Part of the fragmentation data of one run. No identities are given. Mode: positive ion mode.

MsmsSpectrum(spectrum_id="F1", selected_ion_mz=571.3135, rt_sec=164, ms2=[
    (206.116,74),
    (261.127,10),
    (277.190,10),
    (405.242,14),
    (423.259,13),
    (425.242,10),
    (442.271,15),
    (458.741,10),
    (485.106,10),
    (515.888,10),
    (531.523,10),
    (569.204,11),
    (569.307,67),
    (571.314,100)
])

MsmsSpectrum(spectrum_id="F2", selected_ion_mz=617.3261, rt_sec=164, ms2=[
    (175.085,35),
    (227.926,51),
    (243.939,38),
    (245.936,40),
    (247.934,89),
    (267.936,30),
    (287.948,41),
    (351.955,41),
    (413.978,71),
    (455.986,42),
    (475.994,89),
    (477.989,53),
    (540.009,100),
    (617.331,97)
])

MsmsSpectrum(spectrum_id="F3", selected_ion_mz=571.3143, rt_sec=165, ms2=[
    (171.148,14),
    (201.048,14),
    (206.115,37),
    (383.161,15),
    (405.241,20),
    (407.468,15),
    (416.114,14),
    (423.253,21),
    (442.270,25),
    (443.911,15),
    (460.828,13),
    (569.226,14),
    (569.314,84),
    (571.314,100)
])

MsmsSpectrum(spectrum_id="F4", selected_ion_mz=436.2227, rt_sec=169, ms2=[
    (91.056,11),
    (145.086,9),
    (223.077,11),
    (269.093,10),
    (274.009,10),
    (292.071,13),
    (301.152,15),
    (311.083,13),
    (322.120,14),
    (348.126,32),
    (404.352,10),
    (419.191,18),
    (420.202,25),
    (436.219,100)
])

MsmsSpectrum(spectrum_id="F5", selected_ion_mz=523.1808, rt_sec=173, ms2=[
    (137.058,9),
    (145.030,24),
    (149.060,9),
    (177.052,63),
    (178.067,9),
    (250.141,24),
    (255.105,8),
    (265.150,7),
    (267.166,25),
    (268.170,13),
    (345.113,10),
    (443.222,30),
    (444.215,10),
    (523.176,100)
])

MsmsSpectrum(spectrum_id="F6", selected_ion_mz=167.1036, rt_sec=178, ms2=[
    (84.960,100),
    (85.027,5),
    (93.069,9),
    (102.969,11),
    (116.967,8),
    (124.085,7),
    (125.987,6),
    (130.044,5),
    (143.993,39),
    (144.052,7),
    (150.053,9),
    (152.975,6),
    (162.007,22),
    (167.105,23)
])

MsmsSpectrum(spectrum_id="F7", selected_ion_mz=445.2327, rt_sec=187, ms2=[
    (89.100,10),
    (137.059,48),
    (138.061,12),
    (169.100,13),
    (179.069,13),
    (180.100,15),
    (236.143,10),
    (250.146,38),
    (251.146,27),
    (261.954,13),
    (267.171,71),
    (268.168,15),
    (427.172,11),
    (445.229,100)
])

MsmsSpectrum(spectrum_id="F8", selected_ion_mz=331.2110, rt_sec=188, ms2=[
    (87.105,8),
    (121.058,8),
    (149.058,15),
    (173.077,9),
    (227.876,8),
    (245.265,11),
    (250.023,8),
    (251.907,9),
    (254.942,10),
    (266.039,8),
    (306.961,10),
    (328.041,8),
    (329.187,14),
    (331.213,100)
])

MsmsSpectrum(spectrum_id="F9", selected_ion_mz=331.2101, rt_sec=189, ms2=[
    (101.979,4),
    (114.056,3),
    (121.852,4),
    (140.071,4),
    (147.041,3),
    (149.057,10),
    (165.054,3),
    (266.260,3),
    (271.110,3),
    (279.113,3),
    (301.116,3),
    (313.233,3),
    (329.193,22),
    (331.209,100)
])

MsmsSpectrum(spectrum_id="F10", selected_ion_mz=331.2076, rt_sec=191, ms2=[
    (106.036,5),
    (124.074,4),
    (149.061,13),
    (197.075,4),
    (202.110,5),
    (228.117,5),
    (237.041,5),
    (263.058,7),
    (301.111,7),
    (303.946,4),
    (318.116,7),
    (322.696,5),
    (329.194,8),
    (331.208,100)
])

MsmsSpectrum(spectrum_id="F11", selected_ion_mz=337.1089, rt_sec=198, ms2=[
    (101.058,4),
    (132.049,4),
    (140.083,5),
    (157.100,6),
    (171.092,6),
    (247.079,6),
    (257.124,14),
    (277.050,4),
    (285.123,12),
    (286.122,6),
    (302.008,4),
    (303.136,8),
    (304.133,7),
    (337.104,100)
])

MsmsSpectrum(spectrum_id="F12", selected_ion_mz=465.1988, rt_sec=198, ms2=[
    (103.052,7),
    (124.076,10),
    (140.066,9),
    (150.084,7),
    (255.070,7),
    (285.156,9),
    (325.194,8),
    (333.207,7),
    (343.166,7),
    (344.172,21),
    (358.080,7),
    (399.285,7),
    (439.217,7),
    (465.195,100)
])

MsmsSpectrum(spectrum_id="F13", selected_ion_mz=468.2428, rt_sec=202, ms2=[
    (197.106,10),
    (285.117,14),
    (285.161,42),
    (286.156,9),
    (343.169,21),
    (344.124,15),
    (344.172,100),
    (345.177,26),
    (370.070,10),
    (399.693,9),
    (431.494,12),
    (456.753,9),
    (465.245,10),
    (468.250,51)
])

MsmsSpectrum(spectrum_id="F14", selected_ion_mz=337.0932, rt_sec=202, ms2=[
    (91.056,63),
    (98.061,83),
    (141.132,100),
    (167.079,71),
    (174.048,66),
    (177.053,71),
    (187.015,74),
    (217.086,91),
    (219.019,66),
    (248.957,69),
    (275.997,66),
    (285.187,69),
    (304.900,77),
    (323.656,77)
])

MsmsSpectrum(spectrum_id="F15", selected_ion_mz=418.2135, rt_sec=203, ms2=[
    (110.974,9),
    (180.099,14),
    (217.093,17),
    (220.841,12),
    (234.116,13),
    (251.118,10),
    (286.079,10),
    (290.847,10),
    (294.136,100),
    (295.134,28),
    (367.221,12),
    (372.095,11),
    (373.222,9),
    (418.208,64)
])

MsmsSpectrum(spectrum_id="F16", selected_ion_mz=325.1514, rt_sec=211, ms2=[
    (128.960,7),
    (133.096,9),
    (144.080,100),
    (145.085,13),
    (149.050,9),
    (156.075,7),
    (159.023,8),
    (161.110,19),
    (164.932,7),
    (206.064,7),
    (208.140,7),
    (300.017,7),
    (302.020,8),
    (311.111,7)
])

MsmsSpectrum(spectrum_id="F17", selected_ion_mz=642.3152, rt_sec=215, ms2=[
    (133.085,7),
    (265.077,6),
    (284.054,7),
    (318.117,6),
    (356.198,6),
    (361.171,7),
    (399.088,6),
    (460.283,6),
    (468.557,8),
    (475.122,6),
    (591.029,6),
    (591.844,9),
    (639.255,8),
    (642.313,100)
])

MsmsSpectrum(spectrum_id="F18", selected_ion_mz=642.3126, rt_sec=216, ms2=[
    (91.037,5),
    (129.116,7),
    (134.015,5),
    (157.062,5),
    (179.114,5),
    (271.100,5),
    (337.150,5),
    (339.212,8),
    (342.028,5),
    (361.327,5),
    (365.084,5),
    (481.805,8),
    (512.833,6),
    (642.316,100)
])

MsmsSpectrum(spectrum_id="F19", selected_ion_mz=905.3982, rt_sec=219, ms2=[
    (183.155,4),
    (270.112,3),
    (314.071,4),
    (396.115,4),
    (550.146,4),
    (554.190,3),
    (611.235,4),
    (637.027,4),
    (637.644,3),
    (692.059,4),
    (717.229,4),
    (830.175,3),
    (862.965,3),
    (905.394,100)
])

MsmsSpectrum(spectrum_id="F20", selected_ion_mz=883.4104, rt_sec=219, ms2=[
    (201.055,55),
    (256.062,22),
    (263.070,21),
    (267.177,20),
    (298.104,21),
    (323.091,89),
    (422.158,20),
    (439.185,60),
    (440.191,20),
    (493.189,29),
    (589.254,38),
    (617.257,45),
    (618.259,25),
    (883.413,100)
])

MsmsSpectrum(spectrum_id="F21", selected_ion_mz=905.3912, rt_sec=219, ms2=[
    (325.119,4),
    (352.131,3),
    (448.101,4),
    (583.214,3),
    (593.220,3),
    (597.225,5),
    (598.226,4),
    (612.254,3),
    (639.236,5),
    (682.264,7),
    (709.985,3),
    (830.470,3),
    (889.388,5),
    (905.393,100)
])

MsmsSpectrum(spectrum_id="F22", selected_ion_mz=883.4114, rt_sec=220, ms2=[
    (137.058,16),
    (250.149,20),
    (315.134,19),
    (323.049,16),
    (323.093,100),
    (324.097,19),
    (422.185,12),
    (439.191,47),
    (440.199,13),
    (589.258,23),
    (617.247,30),
    (617.805,11),
    (618.242,18),
    (883.418,66)
])

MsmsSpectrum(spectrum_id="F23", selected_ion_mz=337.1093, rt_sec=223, ms2=[
    (123.142,22),
    (124.075,36),
    (140.068,18),
    (178.064,23),
    (231.067,19),
    (234.933,20),
    (256.722,18),
    (259.954,19),
    (261.276,18),
    (291.879,20),
    (309.206,19),
    (315.129,28),
    (324.143,100),
    (326.655,19)
])

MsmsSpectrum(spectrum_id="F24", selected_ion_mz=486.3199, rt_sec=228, ms2=[
    (147.118,9),
    (171.003,9),
    (235.155,15),
    (272.158,10),
    (301.144,11),
    (352.222,11),
    (359.157,12),
    (377.318,10),
    (412.461,9),
    (413.300,12),
    (450.265,16),
    (468.167,13),
    (484.306,25),
    (486.323,100)
])

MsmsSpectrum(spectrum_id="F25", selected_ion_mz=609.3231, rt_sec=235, ms2=[
    (180.100,100),
    (181.105,24),
    (303.169,36),
    (304.174,23),
    (317.133,8),
    (337.105,6),
    (419.327,6),
    (484.252,43),
    (485.248,8),
    (529.893,7),
    (545.230,7),
    (578.002,7),
    (607.324,8),
    (609.331,9)
])

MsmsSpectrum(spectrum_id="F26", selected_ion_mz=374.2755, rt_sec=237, ms2=[
    (119.085,6),
    (145.100,7),
    (147.115,6),
    (159.113,7),
    (185.134,5),
    (199.148,4),
    (201.162,4),
    (213.164,7),
    (227.180,5),
    (241.193,4),
    (259.169,4),
    (355.261,100),
    (356.266,27),
    (374.276,14)
])

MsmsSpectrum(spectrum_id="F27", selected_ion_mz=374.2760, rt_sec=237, ms2=[
    (131.083,6),
    (145.103,8),
    (159.114,5),
    (173.130,5),
    (199.145,4),
    (213.166,12),
    (273.183,6),
    (337.249,5),
    (338.252,5),
    (355.209,8),
    (355.262,100),
    (356.266,30),
    (357.270,5),
    (374.274,10)
])

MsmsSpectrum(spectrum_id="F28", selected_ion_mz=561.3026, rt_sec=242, ms2=[
    (137.057,13),
    (210.114,9),
    (270.032,9),
    (279.126,11),
    (289.772,9),
    (350.870,10),
    (355.262,11),
    (395.009,12),
    (466.169,13),
    (506.978,9),
    (510.083,9),
    (541.250,10),
    (544.884,10),
    (561.301,100)
])

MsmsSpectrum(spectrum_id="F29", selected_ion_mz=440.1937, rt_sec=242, ms2=[
    (128.070,11),
    (145.025,22),
    (165.108,15),
    (177.053,100),
    (177.124,14),
    (201.165,12),
    (228.074,17),
    (293.065,11),
    (293.192,10),
    (320.064,11),
    (347.050,11),
    (351.081,40),
    (370.665,12),
    (438.036,11)
])

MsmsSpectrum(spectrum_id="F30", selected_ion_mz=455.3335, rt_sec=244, ms2=[
    (143.092,12),
    (145.084,48),
    (159.116,24),
    (213.161,16),
    (227.185,13),
    (242.200,14),
    (255.233,13),
    (356.246,14),
    (392.452,12),
    (401.307,100),
    (402.316,25),
    (419.315,56),
    (420.322,19),
    (437.121,13)
])

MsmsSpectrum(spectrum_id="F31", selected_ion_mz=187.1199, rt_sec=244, ms2=[
    (84.961,16),
    (97.023,6),
    (97.992,6),
    (102.967,7),
    (116.972,6),
    (130.997,8),
    (144.991,5),
    (169.976,8),
    (170.987,7),
    (181.954,8),
    (182.020,8),
    (183.116,7),
    (185.015,10),
    (187.117,100)
])

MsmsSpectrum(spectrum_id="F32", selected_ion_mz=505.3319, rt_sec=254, ms2=[
    (80.049,6),
    (87.043,5),
    (89.061,7),
    (102.070,6),
    (152.125,6),
    (178.173,6),
    (182.016,5),
    (357.018,6),
    (358.659,6),
    (366.066,5),
    (412.462,5),
    (469.239,5),
    (503.323,8),
    (505.331,100)
])

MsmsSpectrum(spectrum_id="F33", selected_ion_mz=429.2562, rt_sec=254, ms2=[
    (226.960,10),
    (254.880,8),
    (256.167,8),
    (321.206,8),
    (342.157,8),
    (350.114,10),
    (365.099,8),
    (378.164,8),
    (379.129,8),
    (395.872,8),
    (396.672,8),
    (409.272,8),
    (418.241,8),
    (429.260,100)
])

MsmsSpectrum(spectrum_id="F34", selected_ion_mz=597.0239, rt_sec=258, ms2=[
    (80.056,26),
    (89.060,47),
    (102.068,65),
    (124.080,87),
    (133.083,100),
    (146.093,35),
    (166.087,64),
    (168.104,45),
    (177.112,24),
    (188.104,55),
    (210.116,37),
    (221.136,32),
    (276.147,23),
    (595.329,19)
])

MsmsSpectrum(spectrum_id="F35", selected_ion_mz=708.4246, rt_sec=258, ms2=[
    (89.059,100),
    (102.067,17),
    (124.075,34),
    (133.085,80),
    (146.093,58),
    (159.103,14),
    (166.094,13),
    (168.106,14),
    (177.107,24),
    (190.121,14),
    (219.120,13),
    (221.139,20),
    (232.130,16),
    (591.328,15)
])

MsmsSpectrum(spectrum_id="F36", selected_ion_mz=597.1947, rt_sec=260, ms2=[
    (80.054,55),
    (89.058,65),
    (102.066,38),
    (124.080,24),
    (131.069,18),
    (133.084,100),
    (144.075,15),
    (146.095,26),
    (168.103,37),
    (177.110,75),
    (199.127,22),
    (221.131,25),
    (254.147,15),
    (485.305,15)
])

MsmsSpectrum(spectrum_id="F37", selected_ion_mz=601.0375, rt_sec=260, ms2=[
    (80.054,43),
    (87.041,36),
    (89.059,100),
    (102.068,36),
    (124.080,64),
    (133.085,85),
    (144.075,15),
    (146.089,27),
    (155.102,16),
    (166.090,27),
    (168.106,16),
    (177.113,46),
    (221.135,16),
    (299.133,19)
])

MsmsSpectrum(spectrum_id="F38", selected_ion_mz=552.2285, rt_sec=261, ms2=[
    (89.058,50),
    (124.080,34),
    (133.086,47),
    (146.095,33),
    (155.099,20),
    (177.114,23),
    (395.227,44),
    (396.232,19),
    (413.234,76),
    (431.245,22),
    (493.198,24),
    (511.204,45),
    (529.212,100),
    (531.214,22)
])

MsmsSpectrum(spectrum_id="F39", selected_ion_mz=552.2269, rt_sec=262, ms2=[
    (89.059,25),
    (102.068,12),
    (133.085,23),
    (155.098,16),
    (175.146,10),
    (177.106,17),
    (395.222,26),
    (413.239,50),
    (431.252,27),
    (493.194,28),
    (511.205,42),
    (512.205,11),
    (529.210,100),
    (530.218,32)
])

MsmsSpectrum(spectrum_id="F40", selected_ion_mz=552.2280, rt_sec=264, ms2=[
    (145.049,7),
    (357.263,7),
    (395.226,10),
    (396.224,11),
    (413.239,53),
    (414.242,15),
    (431.248,30),
    (432.244,8),
    (493.191,22),
    (511.202,27),
    (512.204,9),
    (529.209,100),
    (530.221,20),
    (531.224,13)
])

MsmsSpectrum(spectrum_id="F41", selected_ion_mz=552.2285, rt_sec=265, ms2=[
    (89.060,9),
    (269.104,10),
    (395.222,24),
    (413.235,29),
    (414.237,18),
    (431.248,19),
    (449.254,12),
    (493.197,20),
    (511.201,34),
    (512.207,16),
    (513.199,11),
    (529.212,100),
    (530.216,50),
    (531.210,18)
])

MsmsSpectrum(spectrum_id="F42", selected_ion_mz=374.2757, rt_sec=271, ms2=[
    (119.085,6),
    (133.101,7),
    (145.100,7),
    (147.115,9),
    (159.117,6),
    (199.148,6),
    (211.146,8),
    (213.164,9),
    (245.151,8),
    (247.169,13),
    (261.185,9),
    (355.262,100),
    (356.267,32),
    (374.275,38)
])

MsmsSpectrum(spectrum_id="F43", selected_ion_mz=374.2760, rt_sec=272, ms2=[
    (145.100,6),
    (159.116,6),
    (199.148,7),
    (213.163,7),
    (227.178,5),
    (239.178,11),
    (245.152,8),
    (254.202,7),
    (273.184,4),
    (337.252,6),
    (355.262,100),
    (356.266,27),
    (374.276,9)
])

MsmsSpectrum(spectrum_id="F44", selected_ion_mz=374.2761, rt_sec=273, ms2=[
    (145.100,5),
    (159.116,6),
    (199.147,5),
    (213.162,6),
    (227.179,4),
    (239.179,11),
    (245.153,8),
    (254.202,6),
    (337.251,5),
    (355.262,100),
    (356.265,29),
    (374.277,9)
])

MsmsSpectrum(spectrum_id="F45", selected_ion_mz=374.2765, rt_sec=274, ms2=[
    (145.100,5),
    (159.116,5),
    (199.147,5),
    (213.163,6),
    (227.178,4),
    (239.178,9),
    (245.153,8),
    (254.201,5),
    (273.183,5),
    (319.242,4),
    (337.252,4),
    (355.262,100),
    (356.265,30),
    (374.277,11)
])

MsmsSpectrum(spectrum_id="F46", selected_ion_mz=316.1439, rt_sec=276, ms2=[
    (124.074,11),
    (134.096,5),
    (136.110,4),
    (149.058,29),
    (166.082,9),
    (180.101,100),
    (181.107,6),
    (204.027,9),
    (222.044,18),
    (240.057,22),
    (258.062,14),
    (303.131,6),
    (303.168,25),
    (316.145,6)
])

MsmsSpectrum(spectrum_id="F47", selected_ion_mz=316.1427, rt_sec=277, ms2=[
    (124.075,15),
    (138.092,10),
    (149.060,38),
    (157.027,9),
    (178.052,16),
    (180.099,100),
    (196.063,11),
    (222.045,19),
    (240.012,9),
    (240.056,35),
    (242.070,11),
    (256.158,10),
    (258.064,9),
    (303.170,35)
])

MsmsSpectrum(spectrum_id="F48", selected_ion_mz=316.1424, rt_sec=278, ms2=[
    (116.008,12),
    (124.073,34),
    (138.086,16),
    (149.058,58),
    (180.101,100),
    (181.102,34),
    (194.048,14),
    (204.031,29),
    (222.045,18),
    (240.055,32),
    (245.075,18),
    (258.062,22),
    (267.133,11),
    (303.172,49)
])

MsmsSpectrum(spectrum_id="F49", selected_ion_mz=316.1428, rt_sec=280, ms2=[
    (124.074,23),
    (125.075,10),
    (138.088,9),
    (149.059,39),
    (166.085,10),
    (180.100,100),
    (181.105,21),
    (196.063,7),
    (222.048,16),
    (240.050,32),
    (255.152,7),
    (258.065,10),
    (303.170,29),
    (304.173,11)
])

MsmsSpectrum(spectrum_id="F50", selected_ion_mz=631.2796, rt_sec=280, ms2=[
    (180.098,12),
    (204.032,15),
    (218.052,11),
    (222.043,14),
    (236.055,12),
    (329.114,16),
    (347.127,59),
    (348.139,12),
    (365.138,55),
    (377.139,11),
    (452.183,10),
    (543.255,11),
    (629.444,15),
    (631.281,100)
])

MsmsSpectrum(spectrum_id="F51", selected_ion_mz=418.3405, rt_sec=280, ms2=[
    (81.069,12),
    (109.100,21),
    (145.100,32),
    (159.121,15),
    (173.134,15),
    (199.149,21),
    (253.200,13),
    (348.131,13),
    (363.288,13),
    (381.313,100),
    (382.323,38),
    (399.321,49),
    (400.348,18),
    (418.343,21)
])

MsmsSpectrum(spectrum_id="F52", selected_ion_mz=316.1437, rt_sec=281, ms2=[
    (120.079,13),
    (124.074,19),
    (149.058,22),
    (180.099,100),
    (181.104,11),
    (196.062,11),
    (222.038,17),
    (224.048,9),
    (236.063,8),
    (240.054,33),
    (258.056,8),
    (303.168,50),
    (304.171,12),
    (316.146,21)
])

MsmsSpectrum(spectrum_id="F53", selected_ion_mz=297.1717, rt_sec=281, ms2=[
    (124.078,23),
    (125.083,21),
    (126.090,26),
    (127.095,10),
    (131.072,36),
    (136.076,13),
    (140.079,15),
    (154.075,57),
    (164.070,17),
    (166.085,100),
    (168.090,10),
    (180.102,53),
    (235.131,22),
    (271.149,13)
])

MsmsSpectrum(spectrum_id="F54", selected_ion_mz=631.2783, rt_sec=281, ms2=[
    (140.068,37),
    (180.097,20),
    (240.060,23),
    (303.165,28),
    (329.111,14),
    (347.127,13),
    (357.274,12),
    (365.141,56),
    (366.139,15),
    (399.122,10),
    (400.132,16),
    (452.194,9),
    (508.206,15),
    (631.283,100)
])

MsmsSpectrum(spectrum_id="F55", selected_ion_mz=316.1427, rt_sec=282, ms2=[
    (149.018,11),
    (149.059,22),
    (166.085,8),
    (178.058,9),
    (180.100,100),
    (181.106,23),
    (196.064,7),
    (222.043,15),
    (233.060,7),
    (240.053,28),
    (258.054,12),
    (303.168,31),
    (304.171,8),
    (316.143,18)
])

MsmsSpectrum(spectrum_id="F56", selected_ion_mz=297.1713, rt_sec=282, ms2=[
    (79.053,15),
    (110.060,24),
    (124.080,19),
    (126.091,47),
    (131.075,32),
    (136.076,16),
    (154.075,81),
    (166.085,100),
    (167.087,22),
    (179.091,18),
    (180.103,81),
    (235.133,29),
    (271.147,15),
    (291.175,18)
])

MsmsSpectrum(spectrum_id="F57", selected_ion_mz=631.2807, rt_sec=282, ms2=[
    (124.076,11),
    (140.067,30),
    (147.110,13),
    (254.067,12),
    (347.124,21),
    (348.147,12),
    (365.136,56),
    (377.136,24),
    (399.121,18),
    (400.132,10),
    (508.208,42),
    (524.217,10),
    (629.399,11),
    (631.284,100)
])

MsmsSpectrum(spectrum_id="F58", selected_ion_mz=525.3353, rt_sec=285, ms2=[
    (249.245,10),
    (303.977,12),
    (316.073,13),
    (317.871,10),
    (339.281,16),
    (341.306,12),
    (357.279,100),
    (358.285,18),
    (376.297,12),
    (453.284,11),
    (501.169,9),
    (504.294,10),
    (508.359,14),
    (522.418,10)
])

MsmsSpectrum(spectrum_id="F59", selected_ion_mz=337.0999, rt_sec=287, ms2=[
    (99.054,5),
    (123.042,5),
    (137.008,4),
    (169.034,4),
    (180.102,8),
    (181.109,9),
    (231.145,9),
    (240.050,6),
    (255.162,4),
    (303.174,10),
    (306.139,5),
    (316.123,5),
    (316.146,5),
    (337.103,100)
])

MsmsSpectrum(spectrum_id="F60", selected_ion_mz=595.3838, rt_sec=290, ms2=[
    (120.079,12),
    (124.075,12),
    (180.101,100),
    (181.102,21),
    (199.160,8),
    (303.170,99),
    (304.175,16),
    (343.163,10),
    (344.165,27),
    (365.321,8),
    (383.333,9),
    (408.140,8),
    (468.250,19),
    (593.326,33)
])

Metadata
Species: Homo sapiens
Mass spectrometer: impact
Material: feces
Extract: ethanol-water (9:1)
Clinical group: healthy
Method: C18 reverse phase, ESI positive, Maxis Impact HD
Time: day 2
Project: Malawi Legume Study
